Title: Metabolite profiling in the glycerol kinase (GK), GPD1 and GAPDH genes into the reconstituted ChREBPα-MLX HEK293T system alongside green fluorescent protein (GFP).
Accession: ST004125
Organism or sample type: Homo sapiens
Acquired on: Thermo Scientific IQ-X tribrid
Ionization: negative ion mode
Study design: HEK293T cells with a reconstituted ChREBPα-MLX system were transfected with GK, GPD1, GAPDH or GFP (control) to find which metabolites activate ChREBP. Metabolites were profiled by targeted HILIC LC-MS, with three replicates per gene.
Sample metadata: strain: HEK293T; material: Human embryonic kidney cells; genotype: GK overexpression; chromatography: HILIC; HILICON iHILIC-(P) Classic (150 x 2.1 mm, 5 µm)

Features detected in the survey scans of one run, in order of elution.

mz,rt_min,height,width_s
328.188,2.08,2.3e4,12
431.217,2.08,1.9e4,6
221.103,2.08,1.6e4,12
227.202,2.08,1.5e4,6
235.119,2.11,2.0e5,8
185.082,2.11,1.8e5,9
99.009,2.11,1.4e5,8
147.066,2.11,1.4e5,14
144.067,2.11,1.4e5,11
206.049,2.11,1.4e5,11
151.007,2.11,1.1e5,6
203.129,2.11,1.0e5,11
177.023,2.11,1.0e5,6
83.050,2.11,9.3e4,8
219.087,2.11,8.3e4,18
105.056,2.11,7.1e4,6
126.056,2.11,7.1e4,12
247.119,2.11,5.4e4,15
421.272,2.11,2.8e4,8
133.992,2.11,2.6e4,8
530.301,2.11,2.5e4,8
433.236,2.11,2.4e4,8
125.001,2.11,2.4e4,9
148.024,2.11,2.2e4,6
253.086,2.11,2.2e4,20
96.045,2.11,1.5e4,9
284.125,2.11,1.4e4,11
260.114,2.11,1.3e4,8
542.346,2.13,1.9e5,6
177.077,2.13,1.2e5,17
407.220,2.13,1.1e5,8
91.022,2.13,9.4e4,8
395.257,2.13,8.9e4,6
131.035,2.13,7.4e4,14
98.061,2.13,6.3e4,6
259.076,2.13,4.3e4,6
231.135,2.13,4.3e4,8
125.024,2.13,2.6e4,9
93.001,2.13,2.4e4,8
528.294,2.16,1.6e5,6
227.104,2.16,1.1e5,6
381.205,2.16,8.9e4,6
227.140,2.16,8.4e4,12
178.018,2.16,5.8e4,11
255.124,2.16,4.2e4,8
138.987,2.16,2.4e4,9
127.004,2.16,1.9e4,8
185.057,2.16,1.6e4,8
137.995,2.16,1.5e4,8
74.991,2.16,1.3e4,9
251.114,2.18,1.1e5,5
161.082,2.18,8.7e4,9
316.151,2.18,7.8e4,6
186.113,2.18,7.6e4,5
174.077,2.18,7.4e4,6
203.056,2.18,3.0e4,23
155.035,2.18,2.7e4,5
324.193,2.18,2.0e4,9
145.087,2.21,2.0e5,8
98.025,2.21,1.9e5,31
131.071,2.21,1.6e5,6
100.040,2.21,1.6e5,9
97.029,2.21,1.1e5,6
243.160,2.21,1.1e5,8
229.144,2.21,1.0e5,6
207.087,2.21,9.9e4,5
116.043,2.21,9.3e4,6
189.113,2.21,9.1e4,6
385.074,2.21,9.1e4,5
277.017,2.21,8.6e4,6
75.009,2.21,7.8e4,22
187.109,2.21,6.8e4,6
161.045,2.21,5.8e4,34
217.119,2.21,5.7e4,5
102.019,2.21,5.3e4,16
175.097,2.21,4.5e4,6
121.076,2.21,4.5e4,11
222.044,2.21,4.4e4,8
120.012,2.21,4.1e4,6
314.172,2.21,3.7e4,8
159.030,2.21,3.4e4,8
164.071,2.21,3.1e4,8
150.056,2.21,3.0e4,6
378.241,2.21,2.8e4,5
163.061,2.21,2.7e4,36
116.017,2.21,2.7e4,6
138.056,2.21,2.5e4,5
284.161,2.21,2.3e4,6
342.167,2.21,2.2e4,15
213.124,2.21,2.0e4,6
168.066,2.21,2.0e4,6
189.040,2.21,1.9e4,8
137.035,2.21,1.9e4,20
139.051,2.21,1.8e4,6
298.141,2.21,1.6e4,6
249.098,2.21,1.5e4,15
313.166,2.21,1.5e4,9
242.013,2.21,1.2e4,11
201.088,2.23,1.7e5,8
73.029,2.23,8.2e4,12
86.025,2.23,2.7e4,44
116.035,2.23,2.4e4,60
258.145,2.23,2.0e4,9
202.072,2.23,1.9e4,9
306.076,2.23,1.9e4,6
172.098,2.23,1.7e4,8
79.957,2.23,1.4e4,26
96.970,2.26,1.6e5,30
88.988,2.26,4.3e4,17
147.030,2.26,2.9e4,28
90.010,2.26,2.0e4,50
227.997,2.26,1.5e4,12
434.214,2.29,2.8e4,13
91.030,2.31,1.2e5,45
85.004,2.31,9.2e4,48
227.092,2.31,5.8e4,12
194.906,2.31,3.0e4,23
170.997,2.31,2.4e4,36
157.062,2.31,1.6e4,87
103.015,2.31,1.3e4,45
95.986,2.31,1.2e4,31
140.996,2.34,7.0e4,53
95.980,2.34,4.8e4,56
96.977,2.34,3.0e4,22
288.085,2.34,1.6e4,33
148.040,2.34,1.6e4,57
226.085,2.34,1.4e4,39
103.999,2.34,1.4e4,33
96.009,2.39,4.4e4,47
112.971,2.39,1.7e4,11
133.087,2.39,1.6e4,13
99.020,2.39,1.3e4,60
122.967,2.44,2.8e4,6
172.958,2.44,2.3e4,30
252.055,2.47,1.9e4,14
144.012,2.50,1.2e5,14
82.954,2.50,4.2e4,11
339.088,2.50,1.9e4,20
84.951,2.50,1.5e4,11
149.035,2.50,1.3e4,13
296.082,2.50,1.3e4,19
185.045,2.52,5.0e4,8
155.002,2.52,1.4e4,17
72.993,2.55,3.4e4,16
411.144,2.57,2.9e4,23
257.078,2.57,1.4e4,16
87.011,2.57,1.2e4,34
96.977,2.60,2.9e4,20
94.982,2.60,2.8e4,47
94.983,2.60,2.1e4,47
115.044,2.60,1.8e4,14
87.010,2.60,1.4e4,19
241.083,2.63,6.4e4,14
125.036,2.63,5.7e4,17
277.059,2.63,2.5e4,11
179.035,2.63,2.2e4,27
102.020,2.63,1.9e4,33
187.109,2.65,2.2e4,25
133.051,2.73,1.4e5,23
357.061,2.73,1.2e5,8
178.027,2.73,1.0e5,9
163.097,2.73,2.8e4,11
217.119,2.73,2.5e4,19
207.087,2.73,2.5e4,19
229.144,2.73,1.3e4,19
144.030,2.76,1.6e5,19
132.012,2.76,1.3e5,22
120.996,2.76,7.8e4,20
272.125,2.76,2.7e4,9
191.092,2.76,2.5e4,19
244.100,2.76,2.1e4,15
215.067,2.78,8.4e4,18
201.088,2.78,7.3e4,11
100.004,2.78,5.8e4,28
186.077,2.78,5.5e4,20
254.080,2.78,3.8e4,11
363.141,2.78,1.5e4,11
130.053,2.78,1.3e4,15
256.077,2.78,1.3e4,11
71.014,2.81,5.5e4,9
148.007,2.81,5.0e4,12
147.066,2.81,4.0e4,17
180.033,2.81,2.9e4,20
150.056,2.83,2.0e5,9
437.214,2.83,1.9e5,12
146.082,2.83,9.1e4,14
345.126,2.83,5.9e4,8
219.102,2.83,2.7e4,12
152.072,2.83,2.6e4,9
171.077,2.83,2.4e4,25
318.028,2.83,1.9e4,17
475.170,2.83,1.8e4,14
130.055,2.83,1.8e4,14
459.196,2.83,1.7e4,12
180.041,2.83,1.6e4,12
122.061,2.83,1.6e4,12
138.056,2.83,1.4e4,12
344.130,2.83,1.4e4,6
218.113,2.86,5.1e4,14
445.200,2.86,4.9e4,14
